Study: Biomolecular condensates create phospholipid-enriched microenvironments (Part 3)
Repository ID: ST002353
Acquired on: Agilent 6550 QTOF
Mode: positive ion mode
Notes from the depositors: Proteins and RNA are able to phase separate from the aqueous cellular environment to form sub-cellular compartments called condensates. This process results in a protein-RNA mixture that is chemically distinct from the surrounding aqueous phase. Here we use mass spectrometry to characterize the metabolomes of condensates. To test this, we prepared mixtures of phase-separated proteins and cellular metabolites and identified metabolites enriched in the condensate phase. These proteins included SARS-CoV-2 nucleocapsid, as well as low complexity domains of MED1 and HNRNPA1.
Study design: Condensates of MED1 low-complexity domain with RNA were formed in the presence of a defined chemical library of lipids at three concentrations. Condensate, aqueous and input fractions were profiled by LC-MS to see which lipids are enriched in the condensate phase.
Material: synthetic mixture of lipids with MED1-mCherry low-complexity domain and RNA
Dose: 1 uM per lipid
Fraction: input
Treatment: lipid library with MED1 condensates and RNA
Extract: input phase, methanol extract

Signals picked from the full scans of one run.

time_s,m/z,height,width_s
1536,244.186,3.3e3,10
1536,355.292,3.3e3,24
1536,317.281,2.9e3,20
1536,214.150,2.7e3,20
1536,107.068,2.6e3,19
1536,268.126,2.5e3,14
1537,400.253,5.5e3,35
1537,271.198,5.0e3,16
1537,143.111,4.8e3,5
1537,651.134,3.7e3,13
1537,313.274,2.8e3,13
1537,91.053,2.5e3,6
1537,323.297,2.3e3,5
1537,630.155,2.3e3,7
1538,341.276,3.0e3,16
1538,356.320,2.3e3,4
1539,359.044,4.6e3,12
1539,401.212,3.4e3,12
1540,643.167,6.3e3,23
1540,428.283,3.6e3,26
1540,665.150,3.0e3,12
1541,629.152,7.3e3,23
1541,368.226,5.9e3,37
1541,355.253,3.1e3,10
1541,338.340,2.1e3,9
1542,133.100,2.1e3,5
1542,300.219,1.8e3,6
1543,173.088,7.4e3,32
1543,301.213,3.9e3,29
1543,245.149,2.8e3,14
1543,389.033,2.7e3,9
1543,214.184,2.4e3,11
1544,327.260,4.7e3,30
1544,322.293,4.4e3,26
1544,747.479,3.6e3,27
1545,715.488,5.6e3,32
1545,139.074,2.9e3,20
1545,264.107,2.8e3,4
1545,145.095,2.3e3,6
1546,681.123,4.8e3,12
1546,218.136,2.7e3,6
1547,117.112,1.3e4,18
1547,410.998,3.1e3,16
1547,147.065,2.6e3,17
1548,101.059,4.4e3,28
1548,667.107,4.3e3,14
1548,129.061,4.0e3,20
1548,157.121,3.9e3,20
1548,157.087,3.8e3,10
1548,324.190,2.7e3,16
1548,135.115,2.2e3,11
1549,353.035,1.4e4,20
1549,309.284,5.3e3,23
1549,169.121,4.3e3,14
1549,231.098,3.5e3,17
1549,343.293,3.0e3,13
1549,395.311,2.9e3,13
1549,646.129,2.3e3,4
1550,367.050,9.8e3,17
1550,171.101,9.5e3,43
1550,339.228,7.4e3,15
1550,163.109,5.2e3,32
1550,462.115,5.0e3,13
1550,382.242,4.5e3,28
1550,385.131,4.4e3,26
1550,368.258,4.2e3,24
1550,324.274,3.2e3,16
1550,375.016,3.1e3,13
1550,150.025,3.0e3,20
1550,357.127,2.6e3,11
1550,146.080,2.3e3,5
1551,191.104,1.1e4,61
1551,189.087,9.9e3,14
1551,155.105,7.9e3,43
1551,195.173,5.9e3,35
1551,177.129,4.6e3,16
1551,192.108,3.6e3,20
1551,278.264,3.5e3,4
1551,163.146,2.7e3,6
1551,178.091,2.4e3,4
1552,379.182,3.8e4,23
1552,187.071,1.8e4,14
1552,337.211,1.5e4,34
1552,121.050,1.1e4,48
1552,285.212,1.0e4,29
1552,352.156,8.5e3,15
1552,179.105,5.8e3,39
1552,697.098,5.3e3,10
1552,425.298,4.6e3,28
1552,153.128,4.6e3,20
1552,299.194,4.3e3,6
1552,201.147,3.7e3,24
1553,149.128,2.3e4,11
1553,201.086,1.5e4,13
1553,123.079,7.8e3,14
1553,411.285,6.6e3,42
1553,349.306,6.4e3,29
1553,88.074,5.9e3,14
1553,363.319,5.7e3,25
1553,401.208,5.1e3,27
1553,226.186,4.1e3,7
1553,357.203,3.9e3,27
1553,357.239,3.5e3,18
1553,401.262,3.5e3,22
1553,231.136,3.0e3,17
1553,319.160,3.0e3,13
1553,247.094,3.0e3,14
1554,198.158,3.0e4,12
1554,381.237,2.0e4,48
1554,461.357,1.9e4,97
1554,143.115,1.3e4,17
1554,129.100,1.1e4,14
1554,173.091,9.2e3,17
1554,397.268,4.1e3,26
1554,180.108,3.6e3,16
1554,413.265,3.5e3,25
1554,405.007,2.7e3,4
1555,184.144,3.7e4,8
1555,178.122,3.0e4,5
1555,192.137,2.8e4,4
1555,130.158,2.7e4,5
1555,369.009,2.6e4,5
1555,176.139,2.5e4,17
1555,383.025,1.8e4,4
1555,206.140,1.8e4,5
1555,38.961,1.5e4,6
1555,122.095,1.4e4,10
1555,367.256,1.4e4,76
1555,97.074,1.3e4,4
1555,139.121,1.2e4,5
1555,119.117,1.2e4,5
1555,136.940,1.2e4,3
1555,395.336,1.1e4,4
1555,207.130,1.0e4,7
1555,230.184,9.8e3,4
1555,242.283,8.5e3,9
1555,225.052,8.2e3,5
1555,255.180,7.8e3,7
1555,699.057,6.9e3,4
1555,261.159,6.8e3,10
1555,130.096,6.8e3,10
1555,289.191,6.4e3,9
1555,147.113,6.3e3,11
1555,128.081,5.8e3,4
1555,150.129,5.1e3,5
1555,208.133,5.0e3,4
1555,390.991,4.0e3,10
1556,74.094,3.8e4,4
1556,331.128,3.5e4,18
1556,116.142,3.1e4,3
1556,124.111,2.7e4,3
1556,350.268,2.1e4,4
1556,263.104,1.9e4,19
1556,366.262,1.8e4,4
1556,138.127,1.8e4,4
1556,368.243,1.4e4,5
1556,110.095,1.4e4,3
1556,142.132,1.3e4,4
1556,661.101,1.2e4,9
1556,99.090,1.0e4,4
1556,115.084,1.0e4,5
1556,675.116,9.8e3,7
1556,136.111,8.8e3,4
1556,317.114,7.3e3,10
1556,154.131,6.3e3,4
1556,173.115,4.5e3,14
1556,383.964,4.3e3,13
1556,129.064,4.3e3,7
1556,347.294,4.0e3,14
1557,324.216,2.6e4,11
1557,260.185,9.6e3,8
1557,60.078,6.6e3,12
1557,395.254,6.2e3,5
1557,341.241,5.3e3,31
1557,316.210,4.9e3,7
1557,288.180,4.8e3,15
1558,645.125,1.5e4,17
1558,659.140,1.0e4,9
1559,111.076,9.8e3,13
1559,183.133,8.6e3,14
1560,265.248,3.5e4,13
1560,282.274,2.3e4,15
1560,211.199,1.0e4,13
1560,57.066,6.6e3,8
1562,224.123,3.2e4,13
1562,213.144,2.3e4,13
1562,195.133,1.9e4,13
1562,239.193,1.4e4,13
1562,245.184,1.3e4,16
1562,229.083,1.2e4,16
1562,179.138,1.1e4,17
1562,335.145,9.4e3,15
1562,231.167,8.4e3,15
1562,159.098,7.1e3,13
1562,153.123,7.1e3,9
1563,342.224,2.9e4,15
1563,251.128,1.1e4,9
1563,280.259,8.0e3,5
1564,299.157,3.1e4,15
1564,313.189,2.7e4,14
1564,341.193,2.4e4,13
1564,183.096,2.4e4,14
1564,247.221,1.5e4,15
1564,233.185,1.4e4,13
1564,253.172,1.3e4,13
1564,185.148,1.2e4,12
1564,179.101,1.2e4,13
1564,163.106,1.2e4,14
1564,122.092,1.2e4,13
1564,229.174,9.8e3,15
1564,170.084,8.8e3,12
1564,210.151,8.3e3,16
1564,143.075,7.7e3,13
1564,322.289,7.2e3,10
1565,643.166,7.6e3,21
1566,204.108,3.7e4,12
1566,155.065,3.4e4,13
1566,219.168,3.3e4,11
1566,328.207,3.1e4,14
1566,195.097,3.0e4,13
1566,255.154,2.5e4,13
1566,323.180,2.4e4,15
1566,205.154,2.2e4,16
1566,197.076,2.2e4,13
1566,214.085,1.9e4,14
1566,179.066,1.7e4,13
1566,132.061,1.6e4,14
1566,181.117,1.5e4,13
1566,282.239,1.4e4,14
1566,247.200,1.4e4,13
1566,242.170,1.3e4,13
1566,340.210,1.3e4,13
1566,386.255,1.3e4,95
1566,198.152,1.3e4,13
1566,201.108,1.3e4,17
1566,275.232,1.2e4,15
1566,249.141,1.2e4,13
1566,267.226,1.1e4,13
1566,239.227,1.0e4,13
1566,232.150,1.0e4,14
1566,278.258,9.2e3,15
1566,263.158,6.9e3,9
1567,160.056,3.5e4,13
1567,420.332,2.2e4,96
1567,255.227,2.1e4,13
1567,95.081,2.1e4,15
1567,269.242,1.9e4,15
1567,127.071,1.8e4,13
1567,123.039,1.7e4,13
1567,155.102,1.7e4,13
1567,280.158,1.6e4,13
1567,236.092,1.6e4,14
1567,314.091,1.6e4,14
1567,253.210,1.3e4,13
1567,227.123,1.3e4,13
1567,268.222,1.2e4,13
1567,233.149,1.0e4,13
1567,247.163,9.3e3,13
1567,280.191,7.8e3,16
1568,163.034,3.6e4,13
1568,174.071,3.1e4,13
1568,107.044,2.9e4,15
1568,261.104,2.8e4,13
1568,205.081,2.7e4,13
1568,137.055,2.7e4,13
1568,227.196,2.6e4,13
1568,213.180,2.3e4,13
1568,187.091,2.2e4,13
1568,191.101,1.9e4,13
1568,189.083,1.9e4,13
1568,261.237,1.7e4,15
1568,219.098,1.6e4,7
1568,283.261,1.6e4,13
1568,289.243,1.5e4,14
1568,193.117,1.5e4,13
1568,261.216,1.4e4,13
1568,201.083,1.4e4,14
1568,281.169,1.3e4,11
1568,275.160,1.2e4,13
1568,211.127,1.2e4,13
1568,173.083,1.2e4,13
1568,177.123,1.1e4,14
1568,109.060,1.1e4,13
1568,99.040,1.1e4,13
1568,223.092,1.0e4,7
1568,247.089,1.0e4,14
1568,261.180,1.0e4,16
1568,197.113,9.9e3,5
1568,143.102,9.8e3,13
1568,185.113,9.7e3,13
1568,241.140,9.4e3,13
1568,344.209,9.0e3,19
1568,207.133,9.0e3,14
1568,255.189,9.0e3,14
1568,270.138,8.9e3,13
1568,137.091,8.8e3,14
1568,215.158,8.7e3,13
1568,292.269,8.1e3,7
1568,150.022,8.1e3,13
1568,119.083,8.0e3,13
1568,266.251,7.8e3,5
1568,297.273,6.9e3,12
1570,141.086,3.5e4,13
1570,162.095,3.4e4,13
1570,177.085,3.4e4,30
1570,333.162,2.9e4,14
1570,285.165,2.8e4,14
1570,347.178,2.8e4,15
1570,227.155,2.7e4,13
1570,138.087,2.6e4,13
1570,247.125,2.6e4,13
1570,241.210,2.5e4,13
1570,220.137,2.5e4,13
1570,291.261,2.4e4,13
1570,163.070,2.4e4,14
1570,203.135,2.4e4,14
1570,239.122,2.3e4,13
1570,259.198,2.0e4,12
1570,153.086,1.9e4,13
1570,207.169,1.8e4,14
1570,199.164,1.8e4,16
1570,287.231,1.7e4,15
1570,175.106,1.6e4,15
1570,279.264,1.6e4,15
1570,109.097,1.4e4,16
1570,187.067,1.4e4,14
1570,256.186,1.4e4,16
1570,265.209,1.3e4,13
1570,167.101,1.3e4,13
1570,217.116,1.2e4,13
1570,279.224,1.1e4,13
1570,228.228,1.1e4,15
1570,303.264,9.7e3,15
1570,167.066,9.0e3,13
1570,133.045,9.0e3,14
1570,241.174,9.0e3,11
1570,274.197,8.8e3,5
1570,233.112,8.7e3,15
1570,139.107,8.6e3,7
1570,181.081,8.2e3,17
1572,287.237,1.6e4,83
1572,279.230,1.2e4,83
1572,183.139,9.6e3,11
1572,210.157,9.5e3,17
1572,280.197,8.3e3,8
1573,270.144,8.9e3,10
1574,291.267,2.6e4,83
1574,279.269,1.7e4,83
1574,247.227,1.6e4,83
1574,240.168,1.5e4,83
1574,179.107,1.4e4,83
1574,327.080,1.0e4,11
1574,241.180,9.6e3,22
1574,185.118,8.5e3,16
1575,243.166,9.0e3,8
1576,220.143,2.7e4,83
1576,303.201,2.1e4,83
1576,211.133,1.3e4,83
1577,171.103,1.8e4,83
1577,241.146,9.6e3,21
1579,347.184,2.8e4,83
1579,138.092,2.7e4,83
1579,344.116,2.3e4,83
1579,273.221,1.5e4,83
1579,227.129,1.5e4,53
1579,270.176,1.3e4,83
1579,228.233,1.3e4,83
1579,109.065,1.3e4,83
1579,344.211,9.7e3,24
1579,191.143,9.3e3,14
1580,283.267,1.4e4,17
1580,253.246,1.1e4,53
1580,211.206,1.1e4,49
1580,255.194,9.0e3,17
1580,342.198,8.8e3,11
1582,265.254,3.6e4,83
1582,315.153,1.9e4,23
1582,253.216,1.4e4,83
1582,292.275,8.0e3,18
1584,285.171,2.9e4,83
1584,223.126,1.7e4,43
1584,258.177,1.5e4,83
1584,232.156,1.2e4,68
1585,255.159,2.4e4,83
1585,197.082,2.1e4,83
1585,121.051,9.7e3,27
1586,163.040,3.5e4,83
1586,313.194,2.8e4,83
1586,210.194,2.4e4,83
1586,214.091,2.0e4,83
1586,291.231,1.5e4,9
1586,233.155,1.1e4,53
1586,327.079,1.0e4,32
1587,224.129,3.6e4,83
1587,342.227,2.9e4,83
1587,331.102,2.7e4,83
1587,187.097,2.4e4,83
1587,255.233,2.4e4,83
1587,207.175,1.9e4,83
1587,289.250,1.7e4,83
